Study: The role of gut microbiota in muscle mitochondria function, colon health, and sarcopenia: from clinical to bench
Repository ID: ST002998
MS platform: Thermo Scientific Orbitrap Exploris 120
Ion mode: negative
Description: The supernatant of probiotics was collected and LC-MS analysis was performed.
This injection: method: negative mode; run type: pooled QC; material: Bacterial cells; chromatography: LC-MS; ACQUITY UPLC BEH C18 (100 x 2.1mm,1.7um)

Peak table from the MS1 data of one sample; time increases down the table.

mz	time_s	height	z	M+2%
445.0	275	3.7e5	-	-
847.3	275	3.4e5	-	-
467.0	275	2.6e5	-	-
901.9	275	2.2e5	-	-
888.3	275	2.2e5	-	-
400.2	275	2.0e5	-	-
429.0	275	1.9e5	-	-
460.0	275	1.8e5	-	-
850.4	275	1.6e5	-	-
567.2	275	1.5e5	-	-
410.9	275	1.3e5	-	-
351.0	275	9.8e4	-	-
556.7	275	9.5e4	-	-
593.7	275	9.4e4	-	-
217.0	276	2.4e6	1	-
233.0	276	1.3e6	-	-
214.0	276	1.0e6	-	-
203.5	276	9.6e5	-	-
229.5	276	7.0e5	-	-
538.7	276	4.6e5	-	-
539.2	276	2.7e5	-	-
172.0	276	2.7e5	-	-
230.0	276	2.5e5	-	-
214.5	276	2.2e5	-	-
171.0	276	2.2e5	-	-
901.4	276	2.1e5	-	-
221.0	276	1.8e5	-	-
743.3	276	1.8e5	-	-
185.0	276	1.3e5	-	-
401.1	276	1.3e5	-	-
426.0	276	1.2e5	-	-
187.0	276	1.1e5	-	-
630.6	276	1.1e5	-	-
503.2	277	2.3e6	1	-
601.1	277	6.2e5	1	-
421.1	277	5.2e5	-	-
383.1	277	4.9e5	-	-
73.0	277	3.8e5	-	-
591.2	277	3.2e5	-	-
341.1	277	2.9e5	-	-
